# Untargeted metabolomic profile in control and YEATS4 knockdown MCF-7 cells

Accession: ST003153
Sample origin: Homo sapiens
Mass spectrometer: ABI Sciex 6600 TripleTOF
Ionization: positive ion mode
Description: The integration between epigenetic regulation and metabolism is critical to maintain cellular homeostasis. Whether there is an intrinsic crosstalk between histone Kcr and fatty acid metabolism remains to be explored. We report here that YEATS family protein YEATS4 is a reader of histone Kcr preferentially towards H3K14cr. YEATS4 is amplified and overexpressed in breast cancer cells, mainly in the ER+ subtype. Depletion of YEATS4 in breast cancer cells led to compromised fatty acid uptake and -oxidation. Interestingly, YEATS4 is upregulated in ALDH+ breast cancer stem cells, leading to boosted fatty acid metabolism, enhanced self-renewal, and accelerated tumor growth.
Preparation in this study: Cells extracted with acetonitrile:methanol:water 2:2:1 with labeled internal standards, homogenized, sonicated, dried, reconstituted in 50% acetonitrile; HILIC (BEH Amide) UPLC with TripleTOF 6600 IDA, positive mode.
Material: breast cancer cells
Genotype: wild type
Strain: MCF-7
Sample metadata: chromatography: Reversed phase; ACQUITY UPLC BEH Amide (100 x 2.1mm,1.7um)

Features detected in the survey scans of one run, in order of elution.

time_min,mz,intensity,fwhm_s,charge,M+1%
4.33,315.185,9.9e3,4,-,-
4.33,433.114,3.0e3,5,-,-
4.33,125.029,2.8e3,20,-,-
4.33,143.060,1.7e3,18,-,-
4.34,85.030,1.5e4,3,-,-
4.34,240.129,1.1e4,3,1,12
4.34,144.106,8.5e3,3,-,-
4.34,181.053,6.9e3,3,-,-
4.34,300.141,4.4e3,4,-,-
4.34,256.104,1.8e3,3,-,-
4.35,217.484,1.1e4,4,-,-
4.35,321.091,4.9e3,4,-,-
4.35,488.162,3.6e3,5,1,40
4.35,205.094,3.3e3,18,-,-
4.35,401.107,3.1e3,6,1,38
4.35,451.070,2.9e3,4,-,-
4.35,405.152,2.7e3,3,-,-
4.35,637.217,2.0e3,3,-,-
4.35,648.135,1.5e3,3,-,-
4.36,232.058,1.5e4,3,1,19
4.36,229.040,1.4e4,4,-,-
4.36,346.009,1.2e4,5,-,-
4.36,353.099,1.1e4,5,1,20
4.36,102.057,7.9e3,4,-,-
4.36,359.052,6.4e3,3,1,30
4.36,506.118,5.7e3,3,1,41
4.36,417.085,5.6e3,5,1,21
4.36,435.040,4.8e3,3,1,18
4.36,303.134,4.4e3,3,1,24
4.36,343.074,4.0e3,3,-,-
4.36,540.100,3.6e3,3,-,-
4.36,303.995,3.4e3,5,-,-
4.36,262.540,3.3e3,3,-,-
4.36,206.023,2.9e3,4,-,-
4.36,246.057,2.7e3,5,-,-
4.36,419.065,2.4e3,5,-,-
4.36,331.034,1.7e3,3,-,-
4.36,468.169,1.6e3,3,-,-
4.36,265.068,1.6e3,17,-,-
4.36,525.079,1.5e3,3,-,-
4.37,253.563,4.8e3,4,-,-
4.37,330.030,4.1e3,5,-,-
4.37,148.047,3.9e3,4,-,-
4.37,254.039,1.7e3,5,-,-
4.37,526.072,1.7e3,3,-,-
4.38,270.019,6.7e3,5,-,-
4.38,244.088,4.5e3,3,-,-
4.38,99.981,2.8e3,20,-,-
4.38,244.584,2.7e3,6,-,-
4.38,201.166,2.3e3,5,-,-
4.38,242.994,2.3e3,19,-,-
4.39,179.033,1.9e3,5,-,-
4.39,428.015,1.7e3,5,-,-
4.39,242.122,1.6e3,3,-,-
4.39,260.063,1.5e3,3,-,-
4.40,362.037,2.8e3,17,1,26
4.42,240.996,1.3e4,17,-,-
4.42,189.130,3.3e3,4,1,13
4.42,323.138,1.8e3,10,1,26
4.43,124.028,1.6e4,33,-,-
4.43,282.130,3.1e3,7,1,23
4.43,122.084,2.7e3,6,-,-
4.43,410.057,2.6e3,11,-,-
4.45,159.001,8.2e3,11,-,-
4.45,146.086,5.0e3,3,-,-
4.45,246.142,4.2e3,3,-,-
4.45,135.125,1.7e3,15,-,-
4.47,414.971,6.6e3,11,-,-
4.47,338.981,5.7e3,11,1,11
4.47,412.188,4.0e3,3,1,21
4.47,398.992,2.6e3,17,1,26
4.47,162.081,2.5e3,4,-,-
4.47,241.998,2.3e3,16,-,-
4.47,336.123,2.1e3,4,-,-
4.47,323.003,1.7e3,10,-,-
4.47,273.085,1.5e3,4,-,-
4.47,470.069,1.4e3,10,-,-
4.48,180.984,4.2e3,12,-,-
4.48,139.054,3.6e3,3,-,-
4.48,486.047,2.8e3,10,-,-
4.48,274.985,2.6e3,18,-,-
4.48,268.114,1.5e3,15,-,-
4.49,180.083,7.4e3,3,-,-
4.49,138.071,6.2e3,3,-,-
4.49,87.102,3.6e3,15,-,-
4.49,187.064,3.1e3,2,-,-
4.50,214.962,7.9e3,13,-,-
4.50,286.040,3.9e3,6,-,-
4.50,260.170,2.9e3,8,-,-
4.50,198.983,2.4e3,16,-,-
4.52,215.147,1.0e4,4,-,-
4.52,274.175,1.8e3,4,-,-
4.53,172.949,1.8e3,15,-,-
4.54,547.309,2.6e3,4,1,35
4.54,155.087,2.3e3,5,-,-
4.56,141.070,6.1e3,3,-,-
4.56,136.066,5.3e3,12,-,-
4.56,536.294,2.6e3,4,1,32
4.56,183.049,2.2e3,3,-,-
4.56,569.293,2.1e3,2,-,-
4.57,123.059,6.5e3,4,-,-
4.57,295.074,4.3e3,2,-,-
4.57,321.972,4.2e3,4,-,-
4.57,576.984,3.2e3,4,-,-
4.57,451.965,3.1e3,4,-,-
4.57,245.981,2.5e3,2,-,-
4.57,310.978,2.1e3,5,-,-
4.57,181.986,2.0e3,4,-,-
4.57,237.095,1.8e3,8,-,-
4.58,222.019,3.3e3,5,-,-
4.58,593.561,3.2e3,3,-,-
4.58,726.568,2.5e3,3,1,63
4.59,1143.218,1.3e4,3,1,40
4.59,396.039,1.3e4,3,2,25
4.59,270.019,1.3e4,3,2,16
4.59,253.041,1.3e4,3,-,-
4.59,205.003,1.3e4,4,-,-
4.59,582.571,1.2e4,3,1,53
4.59,645.081,1.1e4,3,1,48
4.59,520.058,7.8e3,3,2,36
4.59,1001.168,7.3e3,3,-,-
4.59,914.097,7.2e3,3,1,26
4.59,518.110,6.7e3,3,-,-
4.59,273.016,6.4e3,4,-,-
4.59,832.609,6.2e3,3,-,-
4.59,771.101,6.1e3,3,-,-
4.59,770.101,5.7e3,3,-,-
4.59,388.051,5.6e3,3,-,-
4.59,189.024,5.6e3,4,-,-
4.59,332.529,5.4e3,3,1,26
4.59,896.118,5.4e3,3,-,-
4.59,895.123,5.0e3,3,-,-
4.59,257.126,4.6e3,3,-,-
4.59,458.549,3.9e3,3,-,-
4.59,708.592,3.8e3,3,-,-
4.59,893.175,3.8e3,3,-,-
4.59,507.166,3.8e3,3,-,-
4.59,1023.151,3.7e3,3,-,-
4.59,648.083,3.2e3,3,-,-
4.59,521.060,3.1e3,3,-,-
4.59,387.554,3.0e3,3,-,-
4.59,525.063,2.8e3,3,-,-
4.59,574.584,2.8e3,3,2,53
4.59,307.005,2.5e3,3,-,-
4.59,584.072,2.4e3,3,-,-
4.59,400.036,2.4e3,3,-,-
4.59,184.079,2.2e3,3,-,-
4.59,575.585,2.1e3,3,-,-
4.59,632.186,2.0e3,3,-,-
4.59,418.007,2.0e3,3,-,-
4.59,898.126,2.0e3,3,-,-
4.59,275.012,1.8e3,3,-,-
4.59,351.504,1.8e3,3,-,-
4.59,763.115,1.7e3,2,-,-
4.59,777.098,1.7e3,3,-,-
4.59,1025.147,1.7e3,3,-,-
4.61,398.049,8.9e3,3,-,-
4.61,539.036,8.5e3,3,1,23
4.61,789.080,7.9e3,3,1,29
4.61,664.057,7.0e3,3,1,37
4.61,447.257,4.5e3,3,-,-
4.61,406.032,3.3e3,3,-,-
4.61,476.525,2.5e3,3,-,-
4.61,524.069,2.3e3,3,-,-
4.61,781.092,2.1e3,5,1,79
4.61,433.263,1.8e3,3,-,-
4.61,539.538,1.5e3,3,-,-
4.61,181.034,1.5e3,5,-,-
4.62,269.170,6.6e3,5,-,-
4.62,156.082,5.0e3,4,-,-
4.62,171.082,2.2e3,4,-,-
4.62,686.035,2.1e3,2,-,-
4.63,220.036,1.0e4,3,-,-
4.63,264.082,4.7e3,3,-,-
4.63,232.163,4.3e3,6,-,-
4.63,107.052,3.7e3,3,-,-
4.63,152.075,2.8e3,18,-,-
4.63,287.124,2.4e3,3,-,-
4.63,112.090,2.0e3,4,-,-
4.63,731.425,1.8e3,3,-,-
4.63,769.379,1.8e3,3,-,-
4.63,117.061,1.6e3,3,-,-
4.63,244.116,1.5e3,4,-,-
4.64,337.121,1.4e4,3,-,-
4.64,121.068,9.3e3,3,-,-
4.64,753.406,6.3e3,3,1,41
4.64,261.145,5.5e3,4,-,-
4.64,77.041,5.0e3,4,-,-
4.64,175.125,4.4e3,9,-,-
4.64,109.068,2.7e3,3,-,-
4.64,288.110,2.6e3,4,-,-
4.64,583.330,2.6e3,3,-,-
4.64,359.139,2.0e3,6,-,-
4.64,561.347,1.8e3,3,-,-
4.65,216.062,1.5e4,9,-,-
4.65,273.123,1.4e4,5,1,9
4.65,406.075,1.1e4,3,-,-
4.65,284.112,1.1e4,4,-,-
4.65,209.027,1.1e4,3,-,-
4.65,342.076,9.4e3,2,-,-
